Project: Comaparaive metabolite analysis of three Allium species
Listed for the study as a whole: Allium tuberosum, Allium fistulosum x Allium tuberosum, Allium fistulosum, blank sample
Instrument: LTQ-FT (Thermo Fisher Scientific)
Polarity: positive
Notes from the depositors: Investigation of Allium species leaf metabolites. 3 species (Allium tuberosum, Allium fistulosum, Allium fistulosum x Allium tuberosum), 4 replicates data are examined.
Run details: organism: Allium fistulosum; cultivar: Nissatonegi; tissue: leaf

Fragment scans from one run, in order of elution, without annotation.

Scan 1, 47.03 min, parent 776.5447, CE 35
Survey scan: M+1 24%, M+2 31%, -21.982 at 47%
Product m/z	norm. int.
759.0541	12
758.2582	31
757.3469	22
740.6522	86
739.6774	33
703.1577	17
614.5801	100
613.5639	91
612.7947	13
518.8072	14
502.7678	63
488.3140	94
445.0160	21
429.0938	51
370.9661	26
355.0972	36
341.0566	15
327.2628	11
297.1884	13
281.1144	82
267.1357	28
249.0470	16

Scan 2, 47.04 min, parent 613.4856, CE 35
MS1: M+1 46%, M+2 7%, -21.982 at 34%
Product m/z	norm. int.
595.4695	100
585.4420	4
577.5685	11
559.4625	5
557.4817	6
543.4600	8
539.4492	30
531.4648	4
529.5062	8
521.4849	45
517.4865	9
515.3262	5
503.4119	22
489.4918	11
475.4575	6
471.3788	7
369.3274	6
337.3781	12
335.2772	11
333.3605	7
315.3366	4
261.2372	5

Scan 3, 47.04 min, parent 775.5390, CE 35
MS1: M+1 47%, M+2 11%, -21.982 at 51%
Product m/z	norm. int.
757.4719	58
756.8438	9
739.9381	6
739.2548	19
721.4713	17
703.4693	12
697.3901	7
685.2576	4
679.5269	5
655.2264	5
645.5268	5
637.5757	5
631.4266	5
613.5026	100
611.6586	5
595.5716	3
479.2060	6
478.5728	3
405.1563	7
387.1169	6
369.3126	3
335.2046	7

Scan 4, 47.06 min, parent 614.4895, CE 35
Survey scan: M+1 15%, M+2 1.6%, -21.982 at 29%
Product m/z	norm. int.
596.5379	45
595.4724	100
577.4189	8
559.5455	6
557.4359	8
543.3869	6
540.5599	11
539.3834	31
529.3352	6
522.5357	24
521.4471	53
517.5005	6
504.5198	10
503.4896	18
501.4297	5
489.3462	13
475.4266	6
355.1427	6
337.4155	12
335.3119	9
333.1431	6
323.3093	6

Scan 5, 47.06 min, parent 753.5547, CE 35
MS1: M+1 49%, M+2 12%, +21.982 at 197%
Product m/z	norm. int.
736.4371	7
735.2545	100
733.3076	15
717.3996	28
699.1489	30
675.3778	29
657.5261	15
623.0361	13
591.5270	9
497.5391	13
484.8122	52
479.2827	18
477.4581	16
470.0746	8
461.3004	16
443.3903	10
423.3215	8
405.1180	19
375.3867	10
356.7159	11
345.3471	8
301.6975	8

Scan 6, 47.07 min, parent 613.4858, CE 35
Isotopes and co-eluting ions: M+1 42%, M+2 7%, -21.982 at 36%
Product m/z	norm. int.
595.4373	100
577.6225	8
559.4006	4
557.6437	9
543.3674	6
539.4969	27
531.3992	4
529.3782	6
521.3982	46
517.4015	6
515.4167	7
503.4153	20
489.4854	13
465.4409	4
447.4203	5
429.4156	5
393.4018	5
383.4279	6
351.3682	5
337.3682	9
335.2664	13
333.2682	9

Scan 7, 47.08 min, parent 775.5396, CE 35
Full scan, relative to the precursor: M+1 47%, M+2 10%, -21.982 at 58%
Product m/z	norm. int.
757.3242	40
739.5634	30
721.5004	24
703.5872	4
697.3238	9
679.5196	4
655.6132	4
649.2870	3
647.0689	3
625.4434	4
615.4834	4
613.5497	100
611.6583	8
583.5201	2
548.7783	3
531.4513	4
521.4773	2
497.2195	6
479.1389	3
461.1747	3
441.3611	2
405.1329	4

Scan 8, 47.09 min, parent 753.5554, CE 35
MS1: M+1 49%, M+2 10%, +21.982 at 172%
Product m/z	norm. int.
735.2397	100
734.4116	8
725.6297	8
717.8465	8
717.2444	31
699.6110	12
675.3808	45
661.3729	16
657.5546	27
603.4717	8
591.4846	10
537.6578	11
496.8069	7
484.6877	29
477.2780	36
461.2325	18
443.3234	7
405.1197	42
377.6886	7
375.0196	7
349.2318	7
303.3216	11

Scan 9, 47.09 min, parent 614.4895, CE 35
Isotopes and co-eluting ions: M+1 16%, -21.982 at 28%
Product m/z	norm. int.
596.4745	48
595.4187	100
577.4999	9
557.4790	10
543.3644	7
540.4536	10
539.4849	31
529.4046	8
522.5316	24
521.4200	51
517.4214	7
505.3782	6
504.3919	8
503.4487	25
489.4343	9
475.3862	6
397.4462	6
383.2743	6
337.3051	13
335.3062	13
315.3257	6
241.1405	6

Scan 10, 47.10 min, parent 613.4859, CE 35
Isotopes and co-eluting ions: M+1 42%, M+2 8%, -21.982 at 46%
Product m/z	norm. int.
595.4612	100
577.4883	8
559.5268	6
557.4748	10
543.4048	11
539.5467	24
531.5236	6
529.3770	8
521.4479	50
517.3764	5
515.4120	6
503.3982	25
489.2402	12
475.3475	7
448.3242	5
355.3683	5
337.3465	9
335.3026	11
333.3184	5
323.3351	5
295.3280	4
259.2569	6

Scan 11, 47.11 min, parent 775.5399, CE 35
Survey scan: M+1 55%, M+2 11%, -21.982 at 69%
Product m/z	norm. int.
758.6652	3
757.5590	21
756.8952	26
739.3298	19
721.5447	14
703.7036	5
697.4931	9
696.8810	4
679.4962	5
655.4428	6
645.2582	2
629.3910	2
613.5335	100
611.5733	7
595.5403	2
583.6714	3
538.8678	2
515.2385	2
443.2247	3
375.1652	2
365.3959	2
335.2850	6

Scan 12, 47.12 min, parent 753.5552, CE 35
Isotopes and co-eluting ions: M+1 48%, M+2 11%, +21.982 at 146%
Product m/z	norm. int.
736.4645	13
735.3218	100
731.3502	16
717.3900	29
699.5240	10
681.5658	17
675.4263	61
657.5522	10
608.9415	11
606.3049	14
591.3476	14
573.8240	21
561.4789	11
553.5705	13
497.4451	18
496.8195	10
478.8090	9
477.3560	45
461.4512	29
419.4937	18
405.2294	18
313.2083	19

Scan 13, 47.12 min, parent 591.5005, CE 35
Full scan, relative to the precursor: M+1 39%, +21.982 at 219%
Product m/z	norm. int.
576.1221	2
573.4069	100
499.3544	3
335.2823	71
317.2181	23
313.3706	78
299.2301	3
279.3474	3
243.2525	9
187.2083	3

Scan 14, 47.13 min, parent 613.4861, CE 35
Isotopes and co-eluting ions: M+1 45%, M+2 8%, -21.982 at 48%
Product m/z	norm. int.
595.4861	100
577.5364	10
557.5331	8
543.3408	7
539.4562	29
531.4793	5
529.4581	8
521.4256	45
517.4310	7
515.4097	7
503.4544	24
501.4133	6
491.3908	5
489.5694	9
485.3315	5
475.3674	7
448.3004	8
383.3890	5
355.4316	5
337.2689	8
335.3596	13
333.4139	6

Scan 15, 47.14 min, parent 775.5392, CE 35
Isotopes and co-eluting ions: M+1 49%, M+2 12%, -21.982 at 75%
Product m/z	norm. int.
758.7040	4
757.5833	47
756.9572	15
739.4728	33
721.4957	11
709.7581	3
703.3597	6
697.5190	8
683.3585	3
679.6215	10
645.3612	5
638.0620	5
613.5744	100
612.9271	8
611.6517	5
595.5273	3
489.2327	4
485.9783	3
479.3901	10
469.8178	3
405.3461	9
335.3034	6

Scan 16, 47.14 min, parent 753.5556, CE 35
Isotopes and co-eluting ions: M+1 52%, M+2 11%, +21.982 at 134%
Product m/z	norm. int.
735.2849	100
717.5131	35
699.3450	48
675.4534	28
669.4942	5
665.2932	5
657.5722	21
591.3666	13
590.4403	8
585.8756	14
497.3074	13
484.8000	11
479.5161	10
477.3721	45
461.4332	8
441.1762	5
425.2618	5
419.2980	9
405.2810	22
335.2803	8
313.3354	20
275.2271	5

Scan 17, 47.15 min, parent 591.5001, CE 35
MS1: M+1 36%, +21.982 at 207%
Product m/z	norm. int.
573.3870	100
335.2622	69
317.3557	22
313.3393	76
299.3122	2
279.2295	3
261.2081	40
243.2778	8

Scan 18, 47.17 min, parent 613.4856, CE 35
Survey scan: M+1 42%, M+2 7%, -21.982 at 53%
Product m/z	norm. int.
595.5718	100
577.4728	7
557.4984	7
555.4528	5
543.4690	11
539.4510	26
529.4833	7
521.4164	43
517.5040	7
515.5043	6
503.3803	24
501.5045	6
489.3437	12
477.3958	5
475.3430	6
435.3918	5
411.3886	4
337.2870	12
335.3344	9
333.3601	6
317.2875	6
241.2615	6

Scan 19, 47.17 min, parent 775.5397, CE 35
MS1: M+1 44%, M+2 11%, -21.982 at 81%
Product m/z	norm. int.
757.5465	55
756.9240	5
756.3100	5
739.3931	24
721.9844	4
721.3545	25
703.3199	7
701.8824	9
697.4504	8
679.4112	5
655.2856	7
637.4660	5
613.4915	100
611.4641	10
595.4312	10
521.4416	6
497.4686	6
469.5636	5
461.3677	5
405.1459	5
387.2958	5
369.2733	5

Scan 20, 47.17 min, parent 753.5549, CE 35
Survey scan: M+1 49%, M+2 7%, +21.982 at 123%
Product m/z	norm. int.
736.8787	7
735.4389	100
734.7523	20
717.4954	30
706.1667	9
704.3562	9
699.5342	27
681.6409	17
675.4144	52
657.6238	8
632.8735	8
591.3555	12
555.1695	11
497.3203	21
485.3769	13
479.4097	9
477.4335	10
461.1138	11
423.1597	15
405.3571	18
387.4041	8
313.2552	12

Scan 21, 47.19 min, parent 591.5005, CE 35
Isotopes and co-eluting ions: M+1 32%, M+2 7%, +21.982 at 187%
Product m/z	norm. int.
575.2260	2
573.4265	100
499.4667	2
335.2737	64
317.3688	22
313.2985	74
299.2302	3
279.2653	2
261.2896	42
243.3054	10
187.1649	2

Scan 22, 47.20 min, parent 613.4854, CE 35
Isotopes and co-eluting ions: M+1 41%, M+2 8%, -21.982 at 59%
Product m/z	norm. int.
595.5580	100
577.4677	7
571.4773	5
557.5022	9
543.5143	6
539.3926	23
529.5057	8
521.4040	39
517.5112	7
515.3951	6
503.5184	23
489.3650	10
477.4164	7
475.4233	7
451.2684	5
448.2977	5
341.3773	5
337.3136	12
335.3206	13
333.3480	6
261.2798	5
259.2802	5

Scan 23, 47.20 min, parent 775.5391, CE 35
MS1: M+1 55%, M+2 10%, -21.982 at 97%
Product m/z	norm. int.
757.2502	54
740.3281	2
739.3743	32
721.4421	16
703.5641	4
697.4935	3
679.5617	6
678.1137	3
655.5764	5
637.6069	6
613.5121	100
612.8566	6
611.5366	7
553.5928	3
533.6041	2
497.3307	3
423.2236	2
405.3969	8
399.1744	4
386.9748	5
335.2805	3
317.3799	4

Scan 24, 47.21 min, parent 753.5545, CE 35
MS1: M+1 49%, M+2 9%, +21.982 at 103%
Product m/z	norm. int.
736.1638	13
735.2595	100
717.1078	35
706.7061	10
699.5261	15
686.0114	9
675.2703	52
672.8777	9
657.5956	12
591.2501	25
567.2864	9
553.5024	28
497.2767	8
485.3680	29
484.6853	23
479.3148	9
477.1869	39
461.4222	14
405.2933	10
369.0765	19
356.6721	9
313.3770	23

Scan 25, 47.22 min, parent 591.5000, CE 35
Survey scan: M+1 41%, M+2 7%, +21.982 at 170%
Product m/z	norm. int.
576.0272	2
575.1145	2
573.3931	100
335.2369	67
317.3734	23
313.3289	76
299.2582	3
279.3231	3
261.1963	41
243.2126	9
173.1549	2

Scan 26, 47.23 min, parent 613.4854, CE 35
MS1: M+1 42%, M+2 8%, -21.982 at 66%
Product m/z	norm. int.
595.4224	100
577.4280	12
557.4346	7
555.4929	6
543.3365	11
539.4787	28
531.4717	6
521.4168	47
517.3915	9
515.3312	7
503.3887	27
491.3621	6
489.3929	14
477.3257	6
461.3109	6
448.2344	6
383.3205	6
337.3927	13
335.2977	10
309.2288	7
259.1694	7
241.1461	7

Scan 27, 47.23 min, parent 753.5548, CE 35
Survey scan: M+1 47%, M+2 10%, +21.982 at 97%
Product m/z	norm. int.
735.5562	100
734.8548	21
724.8139	6
717.4571	45
706.3926	7
699.5995	12
698.9753	10
675.3232	22
669.6118	7
657.4359	8
612.5385	9
591.5047	21
553.5126	12
497.0597	15
485.4278	23
484.7816	28
477.2422	29
461.2550	10
443.3049	8
405.1012	10
387.4170	8
313.2585	21

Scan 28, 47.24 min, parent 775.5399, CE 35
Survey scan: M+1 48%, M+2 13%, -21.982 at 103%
Product m/z	norm. int.
759.1034	5
757.4724	55
756.7375	4
739.4204	24
721.3770	31
703.2120	5
697.3812	7
679.3173	7
637.3459	4
631.3763	5
625.6197	5
613.5276	100
611.3026	7
595.4363	4
503.7009	4
497.2460	4
479.3299	4
473.3349	3
419.5069	5
405.2305	4
351.2975	5
335.3428	7

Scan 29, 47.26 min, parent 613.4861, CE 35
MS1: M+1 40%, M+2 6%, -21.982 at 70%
Product m/z	norm. int.
595.5173	100
577.4610	8
557.4778	10
543.3903	6
539.4495	25
531.3546	6
529.4165	7
521.4966	40
517.3708	5
515.4554	6
503.3992	23
489.3664	11
475.4455	5
461.3997	7
448.3892	8
341.3189	6
337.3597	10
335.3514	10
333.3711	6
317.3061	5
313.1779	5
299.3199	5

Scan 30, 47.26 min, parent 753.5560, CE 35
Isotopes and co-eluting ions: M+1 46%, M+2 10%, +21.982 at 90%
Product m/z	norm. int.
735.2532	100
717.8227	12
717.1227	25
706.9946	7
699.3719	24
681.3856	9
675.3136	30
663.7171	7
657.4863	5
615.4924	7
591.3506	11
589.1979	8
573.2106	6
484.8941	50
482.8788	6
477.3000	59
461.3749	10
443.2315	8
405.3214	12
370.8008	10
335.1532	5
333.3635	9

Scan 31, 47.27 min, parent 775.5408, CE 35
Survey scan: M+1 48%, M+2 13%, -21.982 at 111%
Product m/z	norm. int.
757.3385	70
739.5072	22
738.7617	6
721.4915	25
715.9853	5
703.4335	8
701.8643	9
697.4471	7
679.6155	4
664.9014	4
655.4530	5
649.9944	4
637.3629	4
613.4892	100
611.5366	5
595.4124	6
479.3539	4
477.5048	8
469.3886	7
460.9985	4
346.9761	5
335.3809	7

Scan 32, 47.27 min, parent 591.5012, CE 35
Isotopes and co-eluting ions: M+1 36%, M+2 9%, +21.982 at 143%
Product m/z	norm. int.
573.3997	100
499.4900	2
335.3437	69
317.2991	25
313.2849	75
279.2206	3
261.1910	47
243.2896	7
173.2010	2

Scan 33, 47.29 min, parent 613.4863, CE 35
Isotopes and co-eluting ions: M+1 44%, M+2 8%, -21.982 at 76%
Product m/z	norm. int.
595.4702	100
577.5060	8
559.5189	5
557.6394	8
543.4451	7
539.4785	27
531.4703	4
529.3979	5
521.5234	50
517.5032	7
503.4078	19
489.3264	9
477.3438	5
448.3336	10
447.5211	4
419.2670	6
383.3385	5
369.3858	6
355.1987	4
337.4094	10
335.3423	11
333.2034	6

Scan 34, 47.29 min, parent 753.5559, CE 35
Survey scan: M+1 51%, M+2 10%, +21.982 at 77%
Product m/z	norm. int.
735.3294	100
717.2944	32
707.8974	16
699.5536	21
675.4423	26
668.0897	9
657.2010	8
633.2993	8
591.3301	8
573.3071	11
553.2512	20
505.4472	8
497.1187	11
485.1570	39
479.4686	9
477.3205	47
461.1365	13
443.4510	9
405.1444	10
369.2268	10
313.3464	7
235.2346	7

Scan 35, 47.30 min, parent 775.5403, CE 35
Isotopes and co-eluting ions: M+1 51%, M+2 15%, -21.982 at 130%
Product m/z	norm. int.
758.7485	6
757.2856	52
739.4772	14
721.3628	25
703.4500	8
701.8281	5
697.4074	7
685.8698	5
679.4613	5
655.5311	4
645.3856	5
637.8138	4
633.8688	5
613.4371	100
595.4053	6
572.3461	5
523.4459	3
491.3401	3
461.3190	5
423.3557	5
335.3197	4
303.1596	4

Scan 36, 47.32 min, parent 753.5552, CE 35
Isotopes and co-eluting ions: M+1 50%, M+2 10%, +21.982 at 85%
Product m/z	norm. int.
737.2073	11
736.6016	15
735.3321	100
717.6063	20
699.4311	31
681.6287	10
675.3937	34
657.4295	13
632.7505	11
615.4460	10
591.2678	25
573.2055	11
561.6207	11
553.5733	13
479.2479	14
477.3658	48
465.0485	10
461.1663	13
423.3172	17
335.2079	11
313.2356	14
261.2796	11

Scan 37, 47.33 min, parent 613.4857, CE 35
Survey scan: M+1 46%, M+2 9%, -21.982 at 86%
Product m/z	norm. int.
595.4297	100
577.4617	9
559.5215	5
557.5015	9
555.5671	5
543.4821	10
539.4858	27
529.4747	7
521.5015	48
517.5434	5
503.4615	20
489.4904	10
487.5197	5
477.3086	5
475.3831	5
463.3318	5
451.2905	5
448.2996	9
355.4208	6
337.3656	11
335.2867	11
333.3309	6

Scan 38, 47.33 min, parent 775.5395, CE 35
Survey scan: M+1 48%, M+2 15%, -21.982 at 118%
Product m/z	norm. int.
757.2216	34
753.5901	5
739.6418	15
739.0101	10
731.4312	4
721.4847	8
715.5662	4
703.8116	11
691.5392	5
685.4159	6
679.5368	9
649.1495	3
637.5582	4
625.5883	4
613.5427	100
611.4644	8
529.3945	3
519.1552	4
513.4916	4
479.2868	8
405.2279	8
335.3463	7

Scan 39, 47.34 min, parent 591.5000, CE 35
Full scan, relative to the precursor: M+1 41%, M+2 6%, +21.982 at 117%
Product m/z	norm. int.
573.3843	100
335.2725	64
313.2886	71
299.3134	3
279.3206	3
261.2068	39
243.2566	8
173.2192	2

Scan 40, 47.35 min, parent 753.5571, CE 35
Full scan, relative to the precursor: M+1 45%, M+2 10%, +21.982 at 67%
Product m/z	norm. int.
738.6269	9
735.9238	23
735.1798	100
717.3742	60
699.5261	15
695.6210	9
694.8615	10
677.6997	8
675.4706	26
673.7108	25
615.7667	9
606.3345	12
553.4012	9
511.6113	16
497.4147	16
479.4725	12
477.3485	69
457.0557	12
405.1599	17
381.2901	11
369.3948	29
313.3290	16

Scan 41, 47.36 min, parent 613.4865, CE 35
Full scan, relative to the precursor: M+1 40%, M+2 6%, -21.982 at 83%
Product m/z	norm. int.
595.4488	100
577.5151	11
557.4792	8
543.3589	7
539.5035	26
529.4571	7
521.4380	45
503.4112	23
491.4092	7
489.4727	7
477.4076	5
475.4132	7
451.4406	6
448.1731	12
447.4485	6
383.4249	6
337.3400	11
335.2955	9
333.3398	7
323.3054	5
311.3070	5
259.2334	5

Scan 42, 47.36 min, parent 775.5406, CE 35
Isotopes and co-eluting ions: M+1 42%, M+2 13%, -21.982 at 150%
Product m/z	norm. int.
758.8179	9
758.2055	5
757.3237	69
739.5303	26
732.5086	5
721.5230	24
703.3879	13
697.7355	11
688.0862	6
679.6966	5
645.4711	9
631.5594	14
613.5747	100
611.3751	8
578.8334	7
559.4018	6
498.6766	5
497.4205	9
479.2786	12
469.8164	27
407.4532	7
405.3925	11

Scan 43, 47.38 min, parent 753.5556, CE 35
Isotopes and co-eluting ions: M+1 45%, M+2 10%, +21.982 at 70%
Product m/z	norm. int.
736.6616	7
735.4831	100
734.7012	21
717.4183	29
699.1718	16
681.3832	7
675.3477	33
657.5465	8
612.7200	10
591.2811	15
497.5574	21
496.8784	11
479.3896	13
477.3076	44
461.4368	10
443.2351	8
405.0660	14
386.7050	7
369.2688	14
359.2204	7
313.2593	7
219.1109	10

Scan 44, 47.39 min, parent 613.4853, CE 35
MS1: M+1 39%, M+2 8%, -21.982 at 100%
Product m/z	norm. int.
595.4506	100
577.4766	9
559.4484	5
557.5029	7
543.4080	12
539.4315	32
531.4327	7
529.4344	8
521.4657	47
517.3876	7
503.3681	22
497.3583	6
489.3205	12
477.5214	5
475.4036	7
448.2737	13
411.3163	5
409.3084	4
383.3085	5
335.3443	8
333.3077	6
259.2772	5

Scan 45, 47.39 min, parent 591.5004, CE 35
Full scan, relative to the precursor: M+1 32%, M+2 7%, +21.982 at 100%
Product m/z	norm. int.
576.0724	3
574.7639	2
573.3947	100
443.1788	2
335.2806	65
317.2445	24
313.3497	74
299.2930	2
279.1976	2
261.2604	38
243.2550	9

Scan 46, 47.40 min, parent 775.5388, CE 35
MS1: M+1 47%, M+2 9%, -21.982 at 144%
Product m/z	norm. int.
757.6086	42
756.9868	26
739.3760	29
721.4263	28
703.4952	9
701.7731	8
696.9675	6
679.5881	7
645.5224	6
644.7282	5
637.4518	9
631.3032	5
613.5335	100
611.5419	9
479.3856	8
477.3784	9
469.5551	6
405.2535	8
403.2985	6
372.9622	7
335.1567	9
267.9260	5

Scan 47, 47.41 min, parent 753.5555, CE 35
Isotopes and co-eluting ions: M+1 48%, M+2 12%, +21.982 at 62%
Product m/z	norm. int.
735.4554	95
717.3223	87
699.2383	27
693.4227	15
675.3407	54
673.0898	15
657.5759	40
633.3771	31
615.7359	12
591.3345	28
587.3898	12
583.5896	18
553.3574	59
548.5665	15
485.2945	17
484.6930	31
479.4437	18
477.3151	100
461.4044	14
443.1506	24
405.4776	36
335.4080	13

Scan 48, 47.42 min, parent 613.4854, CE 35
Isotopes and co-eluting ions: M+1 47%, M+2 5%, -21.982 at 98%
Product m/z	norm. int.
595.4225	100
577.4604	7
557.4207	9
543.4679	9
539.5335	30
531.3892	5
529.3516	6
521.5195	47
517.3977	7
515.5260	4
503.3683	22
489.3121	10
477.2862	6
475.4523	5
451.3484	5
448.1887	15
447.4630	6
397.3998	5
369.4402	5
337.3616	13
335.2160	10
333.2968	7

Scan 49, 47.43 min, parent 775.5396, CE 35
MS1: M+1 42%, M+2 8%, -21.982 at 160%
Product m/z	norm. int.
758.4353	4
757.3854	54
739.5292	20
721.4755	10
720.2178	7
703.4402	8
697.2016	6
661.5068	4
655.5615	5
645.3050	9
627.0870	4
613.6002	100
611.3405	15
558.6751	9
547.5312	5
544.5458	5
497.4707	4
486.2264	5
407.3355	4
350.2029	7
330.2097	5
261.2282	5

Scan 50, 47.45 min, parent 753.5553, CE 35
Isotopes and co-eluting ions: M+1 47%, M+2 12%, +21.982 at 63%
Product m/z	norm. int.
735.4965	68
734.8046	54
731.2538	12
717.4323	60
716.1290	14
707.3742	17
699.3810	32
690.7018	14
681.4626	32
675.3900	43
657.5555	17
573.4306	13
553.3808	36
485.0063	16
478.9674	26
477.3615	100
461.4467	18
423.2092	12
405.0942	25
351.1910	13
335.3130	16
313.3464	42

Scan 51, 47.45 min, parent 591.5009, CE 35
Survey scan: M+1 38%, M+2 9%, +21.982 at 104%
Product m/z	norm. int.
576.1354	4
573.3714	100
517.4078	3
499.5034	3
335.3544	69
317.3018	23
313.3370	79
279.2421	2
261.2759	43
243.2349	9

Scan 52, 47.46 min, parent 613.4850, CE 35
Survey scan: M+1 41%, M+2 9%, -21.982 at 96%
Product m/z	norm. int.
595.5577	100
594.9517	12
577.5544	9
559.5364	5
557.2529	7
543.4325	11
539.4593	28
531.2940	6
529.4175	8
521.4699	49
517.4503	7
511.3740	5
503.3681	21
489.3360	11
477.4677	10
475.3546	6
449.2979	5
448.0322	19
337.3572	8
335.2843	10
333.3207	6
323.2615	7

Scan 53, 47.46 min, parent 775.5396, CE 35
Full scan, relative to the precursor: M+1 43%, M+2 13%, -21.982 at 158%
Product m/z	norm. int.
757.3550	61
754.7343	5
739.4090	26
721.6485	19
709.5773	6
703.5318	7
701.9142	13
701.0774	6
679.4805	5
667.2582	7
655.3901	16
645.1674	9
613.5632	100
611.6740	6
521.7835	5
479.0684	8
469.6905	16
423.2933	10
405.2989	18
387.0313	5
281.0991	5
252.9755	5

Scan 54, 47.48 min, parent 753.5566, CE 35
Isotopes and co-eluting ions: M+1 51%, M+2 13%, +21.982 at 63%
Product m/z	norm. int.
735.4146	100
717.3609	45
699.3661	45
696.6126	12
680.4529	9
676.7633	14
675.2670	38
664.4620	11
661.0240	9
657.4776	18
645.6224	8
591.5350	9
553.5094	77
507.1865	11
501.2137	13
497.2782	16
484.9623	26
478.1895	9
477.3041	87
423.0027	9
387.1689	15
313.2496	10

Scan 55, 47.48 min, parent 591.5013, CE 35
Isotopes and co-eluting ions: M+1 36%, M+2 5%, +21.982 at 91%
Product m/z	norm. int.
576.0621	2
575.1570	3
573.3859	100
517.5505	2
335.3595	66
317.3612	24
313.3293	71
299.1430	2
279.3049	4
261.2167	39
243.2643	10
173.2068	2

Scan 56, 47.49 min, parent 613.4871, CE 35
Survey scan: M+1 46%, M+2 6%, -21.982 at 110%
Product m/z	norm. int.
595.4966	100
577.4305	9
557.5677	11
543.5084	6
539.3619	29
529.4478	8
521.4108	41
517.3654	6
503.4411	27
489.3300	16
485.3110	5
477.4058	6
475.4689	8
451.3450	7
448.3102	20
447.4014	5
423.3220	8
355.4258	6
337.2725	11
335.3679	16
333.3646	9
315.2962	5

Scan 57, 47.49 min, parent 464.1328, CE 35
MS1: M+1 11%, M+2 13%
Product m/z	norm. int.
449.9061	4
446.2753	5
445.4104	21
435.3288	4
433.7471	4
371.8255	4
353.2977	3
288.0898	5
275.3036	3
227.9611	5
226.9774	9
211.0356	9
209.1564	67
208.2287	25
207.0152	9
196.0094	9
195.0036	100
194.0940	32
193.0306	29
178.0847	4
162.9952	4
151.1866	7

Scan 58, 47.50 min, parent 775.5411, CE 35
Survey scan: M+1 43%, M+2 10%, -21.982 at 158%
Product m/z	norm. int.
757.4104	41
739.4357	15
729.1435	8
721.4417	15
703.5170	7
702.0039	25
688.4636	15
655.4448	6
629.5984	3
627.7800	6
621.3831	5
613.4794	100
519.9880	6
497.5710	5
488.9792	4
478.4321	4
381.2567	5
358.9272	5
357.4058	5
340.2304	4
335.3481	6
313.1975	4

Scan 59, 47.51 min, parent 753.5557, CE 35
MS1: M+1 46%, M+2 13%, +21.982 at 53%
Product m/z	norm. int.
737.2508	8
736.2657	20
735.4305	81
734.3182	6
731.9453	7
717.5966	25
699.4454	26
675.3634	12
661.0693	6
591.3304	16
525.9370	8
497.2374	7
485.1634	24
479.4863	14
478.4399	18
477.3556	100
461.3889	10
423.3508	11
405.3297	12
349.3914	12
317.3308	9
313.3168	9

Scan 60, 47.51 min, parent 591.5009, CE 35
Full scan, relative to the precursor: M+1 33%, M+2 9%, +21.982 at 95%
Product m/z	norm. int.
576.0978	3
575.0703	2
573.4218	100
517.4002	2
442.8920	2
335.2731	68
317.3837	27
313.3755	71
299.3341	2
279.3066	3
261.2112	35
173.1943	2

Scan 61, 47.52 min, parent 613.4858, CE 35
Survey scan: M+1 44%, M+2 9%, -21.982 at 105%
Product m/z	norm. int.
595.4168	100
577.5147	8
557.5755	7
543.4556	6
539.4057	31
531.3732	5
529.4965	8
521.4081	42
517.4302	8
503.3843	22
491.2499	5
489.4691	8
477.3593	9
475.4452	6
448.2799	16
447.5067	6
367.3913	5
337.3423	11
335.3691	9
333.3466	8
259.2346	6
199.2093	4

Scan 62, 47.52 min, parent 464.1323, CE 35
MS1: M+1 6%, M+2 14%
Product m/z	norm. int.
446.4037	32
445.3022	22
392.3811	6
387.1867	4
380.1614	4
378.4354	7
371.3643	4
323.3629	4
226.9768	12
213.1083	4
211.0242	12
209.9211	5
209.0267	85
208.0481	17
207.0612	5
197.1850	6
195.1501	100
194.0711	38
193.0170	36
179.9424	4
160.9287	4
150.8800	4

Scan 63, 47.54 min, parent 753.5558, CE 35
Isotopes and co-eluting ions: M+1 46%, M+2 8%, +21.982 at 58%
Product m/z	norm. int.
736.9148	23
736.0174	25
735.3655	100
732.2348	21
717.3438	60
699.3622	33
682.1736	19
675.4526	40
622.4097	22
583.5446	16
553.2991	34
537.5053	25
519.7260	16
479.5082	30
478.1003	18
477.3289	83
461.2019	41
405.3484	18
387.1557	19
379.4625	23
351.3474	26
313.3667	53
